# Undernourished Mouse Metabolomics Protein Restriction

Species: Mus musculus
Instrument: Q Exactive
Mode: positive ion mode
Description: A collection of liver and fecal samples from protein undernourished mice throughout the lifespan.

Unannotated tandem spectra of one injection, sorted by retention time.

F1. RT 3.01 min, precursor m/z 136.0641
strong (>30%): 91.0555 136.0638
medium (5-30%): 118.0668 119.0370
weak (<5%): 55.9354 94.0663 97.8599 103.9084 119.0509

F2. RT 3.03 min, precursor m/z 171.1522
strong (>30%): 72.0454 89.0721 171.1516
medium (5-30%): 55.0552 71.9305 83.0867 89.9411 107.0870 107.9520 130.9681 148.9792
weak (<5%): 69.9531 79.0555 80.8808 81.0710 86.0978 93.0709 111.0824 125.0609 125.0988 126.0934 135.0465

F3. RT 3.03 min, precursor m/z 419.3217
strong (>30%): 57.0709 71.0866 85.1024 149.0254
medium (5-30%): 70.0661 86.0978 127.1497
weak (<5%): 52.9715 53.0032 72.0815 74.0610 83.0372 102.0564 109.1486 255.1512 265.1378 383.9193 403.3195

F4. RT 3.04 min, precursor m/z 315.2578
strong (>30%): 69.0710 81.0709 93.0712 121.1029 139.1137 203.1306 259.1938
medium (5-30%): 55.0553 67.0551 79.0552 83.0503 86.0976 95.0867 97.0662 97.1024 111.1185 134.0947 149.0984 153.0676 157.1245 172.0819 185.1205

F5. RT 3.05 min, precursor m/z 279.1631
strong (>30%): 149.0255
medium (5-30%): 57.0710 81.0711 99.0819 201.0490 219.0601
weak (<5%): 67.0553 70.0661 85.0295 91.0560 121.0302 136.0774 173.0540

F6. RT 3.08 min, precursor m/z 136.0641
strong (>30%): 91.0556 136.0639
medium (5-30%): 118.0668
weak (<5%): 50.9849 55.9354 67.0294 94.0411 119.0369 119.0511

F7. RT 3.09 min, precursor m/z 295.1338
strong (>30%): 84.0456 86.0977 120.0826 166.0887
medium (5-30%): 69.0710 102.0566 231.1164 277.1217
weak (<5%): 71.9993 84.0823 107.1068 110.9208 131.0499 136.0780 186.0943 231.9350 256.0246 259.1115 277.2172

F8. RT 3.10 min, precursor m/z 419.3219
strong (>30%): 57.0709 71.0866 85.1024 149.0255
medium (5-30%): 70.0661 86.0978
weak (<5%): 72.0819 107.8728 120.0831 121.0306 127.1499 167.0370 210.1042 225.9210 265.1556

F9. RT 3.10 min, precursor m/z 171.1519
strong (>30%): 72.0454 83.0868 89.0722 171.1517
medium (5-30%): 55.0553 86.0976 89.9412 130.9683 148.9793
weak (<5%): 67.0551 69.0708 79.0553 107.0519 107.9525 111.0459 131.0330

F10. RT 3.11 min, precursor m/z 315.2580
strong (>30%): 69.0709 93.0713 121.1031 139.1138 203.1306 259.1940
medium (5-30%): 55.0553 57.0711 67.0552 79.0554 81.0712 83.0501 86.0976 95.0869 97.0662 97.1026 107.0874 111.1182 149.0981 157.1247 185.1194 269.1038

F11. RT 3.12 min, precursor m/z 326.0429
strong (>30%): 233.0398 308.0316 326.0418
medium (5-30%): 70.0662 86.0975 188.0177 211.1472 213.1261 232.0322 246.0482 252.0035 260.0273 261.0351 264.0047 279.0274 279.9994 295.0244
weak (<5%): 116.0725 162.0140 190.0089 234.0478 265.0116

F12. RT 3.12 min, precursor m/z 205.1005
strong (>30%): 118.0668 146.0622 188.0733
medium (5-30%): 132.0828 144.0829 149.0256 159.0942 170.0623
weak (<5%): 55.9355 115.0561 117.0715 130.0671 142.0673 143.0751 163.9425

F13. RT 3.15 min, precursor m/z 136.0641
strong (>30%): 91.0555 136.0638
medium (5-30%): 118.0668
weak (<5%): 72.9380 74.0695 90.0643 94.0413 109.0123 119.0369 119.0505

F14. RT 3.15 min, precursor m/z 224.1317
strong (>30%): 93.0712 165.0570 224.1313
medium (5-30%): 58.0662 60.0819 79.0553 91.0554 119.0510 121.0666 155.9771
weak (<5%): 53.0396 77.0396 95.0506 103.0557 103.9249 105.0463 113.9657 114.9497 120.0824 156.9856 177.9592 200.9754

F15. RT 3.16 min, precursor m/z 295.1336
strong (>30%): 84.0456 86.0976 120.0825 166.0888 277.1226
medium (5-30%): 70.0662 182.0845 231.1159
weak (<5%): 69.0712 72.0821 81.0711 84.0817 186.0953 221.0699

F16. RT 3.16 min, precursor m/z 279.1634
strong (>30%): 149.0255
medium (5-30%): 57.0710 81.0711 85.0296 99.0819 201.0491 219.0599
weak (<5%): 67.0553 86.0973 121.0305 127.0404 145.0516 173.0542 205.0876

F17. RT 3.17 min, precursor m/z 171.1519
strong (>30%): 72.0455 83.0868 89.0723 171.1519
medium (5-30%): 55.0553 89.9414 111.0460 130.9684 148.9794
weak (<5%): 58.9811 67.9083 72.0818 79.0555 86.0977 93.0715 97.1029 107.9524 125.0618 125.9636 128.0434

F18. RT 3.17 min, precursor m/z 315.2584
strong (>30%): 69.0711 121.1031 139.1139 203.1309 259.1941
medium (5-30%): 55.0554 67.0554 72.0822 79.0554 81.0712 83.0504 86.0979 93.0713 95.0872 97.0664 97.1028 107.0872 111.1187 149.0981 185.1196 250.7585
weak (<5%): 248.2906

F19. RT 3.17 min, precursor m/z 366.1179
strong (>30%): 84.0457 130.0519 157.0786 174.0399 203.0846 220.0457
medium (5-30%): 56.0506 72.0818 86.0977 88.0409 120.0827 130.0670 158.0863 202.0354
weak (<5%): 62.9632 136.0776 183.0491 187.1919 270.9438

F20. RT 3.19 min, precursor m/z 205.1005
strong (>30%): 118.0669 146.0622 188.0734
medium (5-30%): 132.0828 144.0829 149.0257 159.0940 170.0625
weak (<5%): 115.0559 117.0717 142.0674 143.0755 205.1004

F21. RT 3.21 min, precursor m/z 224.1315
strong (>30%): 93.0712 165.0569 224.1309
medium (5-30%): 58.0661 60.0818 79.0553 91.0555 119.0503 121.0664 155.9767 200.9760
weak (<5%): 53.0395 77.0397 95.0504 103.0556 105.0460 120.0825 137.9659 177.9589

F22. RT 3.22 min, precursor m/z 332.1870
strong (>30%): 72.0818 86.0975 139.1137 187.1104 203.1305 259.1929
medium (5-30%): 55.0552 69.0708 81.0710 84.0456 84.0821 93.0712 102.0563 121.1031 127.0880 132.1037 142.0881 155.0839 173.0945 199.1826 201.0903 215.1055

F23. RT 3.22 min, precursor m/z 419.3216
strong (>30%): 57.0709 71.0866 85.1023 149.0255
medium (5-30%): 70.0662 86.0977 127.1498
weak (<5%): 53.0033 71.9341 72.0816 82.0488 83.1014 121.0302 201.1271 224.2221 366.3771

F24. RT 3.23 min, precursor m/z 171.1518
strong (>30%): 72.0454 89.0722 171.1516
medium (5-30%): 55.0553 83.0866 89.9411 130.9684 148.9794
weak (<5%): 54.0463 57.0346 62.0143 71.9304 79.0557 81.0709 86.0974 107.9523 111.0816 126.0927

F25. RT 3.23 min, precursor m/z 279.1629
strong (>30%): 149.0255
medium (5-30%): 57.0710 81.0709 201.0496 219.0602
weak (<5%): 85.0292 99.0817 121.0302 173.0540

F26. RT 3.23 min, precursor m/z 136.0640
strong (>30%): 91.0555 136.0637
medium (5-30%): 118.0668 119.0370
weak (<5%): 53.9398 61.9673 62.9248 76.0126 94.0413 94.0664 119.0507

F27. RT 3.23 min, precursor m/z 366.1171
strong (>30%): 84.0456 130.0518 157.0782 174.0397 203.0845
medium (5-30%): 56.0506 86.0975 88.0406 120.0824 130.0667 158.0857 202.0349 220.0460 349.0909
weak (<5%): 72.0817 136.0780 162.0388 237.0734 320.1134 366.1148

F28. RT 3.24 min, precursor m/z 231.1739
strong (>30%): 72.0818 86.0976
medium (5-30%): 55.0553 69.0709 231.1740
weak (<5%): 118.0879 132.1040 185.1672

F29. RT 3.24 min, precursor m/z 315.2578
strong (>30%): 69.0709 121.1030 139.1139 203.1308 259.1935
medium (5-30%): 55.0553 67.0552 79.0552 81.0710 86.0975 93.0711 95.0868 97.0662 97.1025 107.0871 111.1182 131.0873 149.0983 157.1246 185.1196
weak (<5%): 57.0709

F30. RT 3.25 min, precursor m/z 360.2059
strong (>30%): 102.0928 360.2056
medium (5-30%): 62.0610 70.0660 72.0817 81.0711 84.0819 86.0975 123.1183 128.1082 185.1677 199.1822 213.1643
weak (<5%): 53.9803 59.9644 95.0871 160.8765 227.1784 330.0445

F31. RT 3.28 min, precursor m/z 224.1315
strong (>30%): 93.0712 165.0569 224.1312
medium (5-30%): 58.0662 60.0818 79.0553 91.0554 119.0506 121.0666 155.9768 200.9752
weak (<5%): 53.0396 77.0396 95.0503 102.9495 103.0554 105.0463 113.9650 120.0830 137.9658

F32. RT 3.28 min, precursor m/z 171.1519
strong (>30%): 72.0454 89.0722 171.1515
medium (5-30%): 55.0553 83.0866 89.9411 93.0709 111.0456 130.9686 148.9790
weak (<5%): 55.0577 69.0708 71.9303 100.1134 107.9520 109.0669 125.0620 129.0190 158.0353

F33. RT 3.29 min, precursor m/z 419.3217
strong (>30%): 57.0709 71.0866 85.1024 149.0255
medium (5-30%): 70.0662 86.0976 127.1500
weak (<5%): 65.0333 72.0818 74.0610 84.0456 120.0825 352.1987 353.7971 399.4121

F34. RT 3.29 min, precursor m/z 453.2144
strong (>30%): 151.0410 179.0362 358.1184
medium (5-30%): 60.0454 79.0553 106.0668 122.0620 123.0458 132.0461 133.0305 134.0381 134.0620 136.0413 150.0569 178.0526 182.0475 196.0632 220.0636 238.0742 298.0974 316.1072 340.1065

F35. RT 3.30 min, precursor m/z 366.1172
strong (>30%): 84.0456 130.0518 157.0782 174.0402 203.0844 220.0456
medium (5-30%): 56.0507 72.0817 86.0977 88.0404 110.0728 120.0823 130.0666 136.0777 158.0862 202.0350 249.1276 349.0909 362.1483
weak (<5%): 216.9412

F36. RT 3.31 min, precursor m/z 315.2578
strong (>30%): 69.0709 81.0710 121.1029 139.1138 203.1307 259.1947
medium (5-30%): 55.0552 57.0709 67.0554 79.0552 83.0502 93.0711 95.0870 97.0664 97.1025 107.0872 149.0987 157.1240 185.1201 211.8407 255.1138 257.0628

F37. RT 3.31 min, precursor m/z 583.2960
strong (>30%): 159.0939
medium (5-30%): 84.0819 87.0566 130.0666 130.0880 132.0827 136.0780 147.1149 160.0783 170.0623 178.0891 223.1107 316.1688 333.1967 583.2930
weak (<5%): 60.0452 129.1032 142.0676 158.0622 288.1750 501.3828 510.4803

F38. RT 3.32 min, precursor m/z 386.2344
strong (>30%): 110.0728 386.2333
medium (5-30%): 70.0661 83.0614 93.0460 95.0617 112.0884 156.0789 340.2277
weak (<5%): 58.9733 68.9563 72.0813 81.0710 86.0978 107.0862 113.0725 154.2021 186.0887 197.8043 228.9330

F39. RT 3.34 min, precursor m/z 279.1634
strong (>30%): 149.0254
medium (5-30%): 57.0709 201.0490 219.0597
weak (<5%): 81.0709 121.0298 124.0889 173.0540 204.0469 205.0886

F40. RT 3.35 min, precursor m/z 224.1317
strong (>30%): 93.0712 165.0569 224.1312
medium (5-30%): 58.0662 60.0819 79.0553 91.0555 119.0508 121.0666 155.9770
weak (<5%): 53.0397 77.0397 95.0505 103.0556 105.0462 113.9655 114.9498 149.1821 159.9489 200.9754

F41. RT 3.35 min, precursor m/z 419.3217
strong (>30%): 57.0709 71.0865 85.1023 149.0254
medium (5-30%): 86.0974 127.1500
weak (<5%): 57.9508 62.0789 72.0817 84.0454 121.0302

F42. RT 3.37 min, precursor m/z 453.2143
strong (>30%): 151.0408 179.0362 358.1178
medium (5-30%): 60.0454 70.0660 84.0456 84.0819 120.0820 122.0619 132.0464 134.0620 136.0412 136.0777 150.0570 159.0932 178.0520 182.0471 196.0632 238.0736 298.0956 316.1070 376.1301

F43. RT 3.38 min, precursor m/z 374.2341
strong (>30%): 86.0976
medium (5-30%): 148.0626 199.1835 227.1783 261.1479
weak (<5%): 69.0708 70.0660 72.0817

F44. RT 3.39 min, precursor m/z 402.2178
strong (>30%): 81.0710 123.1186 145.0518 202.1101 402.2182
medium (5-30%): 67.0552 70.0661 72.0817 84.0819 86.0976 95.0865 99.0452 101.0246 102.0927 110.0727 129.1041 139.9847
weak (<5%): 60.0750 88.9941 90.9504 92.9305

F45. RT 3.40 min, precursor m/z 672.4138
strong (>30%): 70.0661 72.0818 86.0976 672.4099
medium (5-30%): 55.0551 60.0567 112.0881 116.0724 142.1000 143.1203 158.0945 175.1213 185.1675 187.0740 213.1633 229.1211 345.2263
weak (<5%): 111.0781 135.9709 634.6735

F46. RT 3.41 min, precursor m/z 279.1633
strong (>30%): 149.0255
medium (5-30%): 57.0709 201.0490 219.0600
weak (<5%): 81.0710 121.0298

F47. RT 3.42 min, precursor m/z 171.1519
strong (>30%): 72.0454 83.0867 89.0721 171.1516
medium (5-30%): 55.0553 69.0709 89.9411 93.0711 130.9683 148.9801
weak (<5%): 81.0705 86.0618 100.1135

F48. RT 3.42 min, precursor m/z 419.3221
strong (>30%): 57.0709 71.0866 85.1024 149.0255
medium (5-30%): 70.0662 72.0818 86.0975 121.0302 127.0888 127.1500
weak (<5%): 55.0336 77.9845

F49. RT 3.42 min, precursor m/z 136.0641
strong (>30%): 91.0555 136.0637
medium (5-30%): 118.0668 119.0370
weak (<5%): 76.9338 119.0507

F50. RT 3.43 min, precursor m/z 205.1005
strong (>30%): 118.0668 146.0620 149.0256 188.0733
medium (5-30%): 55.9353 57.0710 120.0826 121.0300 128.9527 132.0824 142.0668 144.0830 159.0941 163.9419 170.0628 181.9529
weak (<5%): 105.9365

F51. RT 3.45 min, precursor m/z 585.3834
strong (>30%): 84.0819 102.0929 585.3808
medium (5-30%): 70.0661 72.0818 81.0709 84.0456 86.0976 93.9973 123.1182 128.1095 129.1042 140.1611 145.0514 146.0654 149.1805 177.9532 202.1101 240.2210 246.1615 568.0903
weak (<5%): 58.0661

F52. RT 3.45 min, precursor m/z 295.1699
strong (>30%): 136.0777
medium (5-30%): 86.0976 91.0555 119.0508 120.0826 166.0886 295.1691
weak (<5%): 84.0456 105.0718 121.0665 132.1040 162.0432 231.1155

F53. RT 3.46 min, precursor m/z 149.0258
strong (>30%): 149.0256
medium (5-30%): 65.0396 71.9305 79.0556 89.9413 103.0554 107.9520 121.0302 121.0414 125.9637 130.9683
weak (<5%): 65.9537

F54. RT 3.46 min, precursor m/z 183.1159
strong (>30%): 124.0775
medium (5-30%): 96.0820 110.0616 113.9653 138.0935 166.0886 183.1154
weak (<5%): 56.9433 72.9381 97.9701 131.9763 141.9603 159.9717

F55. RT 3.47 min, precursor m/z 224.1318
strong (>30%): 93.0712 165.0570 224.1311
medium (5-30%): 58.0661 60.0819 79.0553 91.0555 95.0503 119.0509 121.0666 155.9765
weak (<5%): 53.0397 77.0396 96.9387 103.0560 105.0457 113.9654 114.9497 137.9669 159.9714 177.9582 200.9756

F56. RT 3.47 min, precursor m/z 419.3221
strong (>30%): 57.0709 71.0865 85.1024 149.0255
medium (5-30%): 72.0817 86.0974 127.1500 136.0778
weak (<5%): 70.0662 84.0455 84.0819 91.0555 119.0508 121.0300 167.0360 169.1256

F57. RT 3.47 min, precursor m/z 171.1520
strong (>30%): 72.0454 83.0867 89.0722 171.1516
medium (5-30%): 55.0553 89.9411 130.9682 148.9793
weak (<5%): 93.0434 97.9471 100.1134 107.0873 111.0455 111.0820 153.0936

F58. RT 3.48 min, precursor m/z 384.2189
strong (>30%): 102.0928 110.0728 384.2172
medium (5-30%): 62.0608 70.0662 81.0709 83.0613 84.0820 86.0977 95.0617 123.1186 221.9924 284.1833 293.1897 338.2109 362.1018
weak (<5%): 52.0250 79.0551

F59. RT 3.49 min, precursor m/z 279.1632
strong (>30%): 149.0254
medium (5-30%): 57.0710 201.0490 219.0597
weak (<5%): 81.0708 121.0300 124.0886 149.0767 173.0535 204.0466 205.0883

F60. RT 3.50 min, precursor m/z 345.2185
strong (>30%): 72.0818
medium (5-30%): 55.0552 86.0975 116.0722 143.1199 171.1149 175.1100 225.1628 270.1842
weak (<5%): 70.0662 84.0819 91.1087 98.0977 117.0759 129.1036 200.1414 246.1486

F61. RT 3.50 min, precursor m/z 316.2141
strong (>30%): 86.0976 102.0928 316.2159
medium (5-30%): 62.0610 69.0708 72.0817 81.0710 84.0819 115.0405 116.0721 123.1187 199.1832 203.1305 227.1782
weak (<5%): 95.0867 116.1085 121.1025 128.1085 139.1136 171.1514 173.1306 204.1339

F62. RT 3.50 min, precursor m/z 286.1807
strong (>30%): 70.0661 86.0976 116.0723
medium (5-30%): 143.1201 171.1153
weak (<5%): 134.1322 155.0829 167.2182

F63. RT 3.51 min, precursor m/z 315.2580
strong (>30%): 69.0709 93.0713 102.0927 121.1029 139.1138 203.1305 259.1941
medium (5-30%): 55.0552 57.0710 67.0553 79.0552 81.0709 83.0502 86.0976 95.0869 97.0661 97.1026 111.1183 123.1182 145.0518 149.0983 193.1417
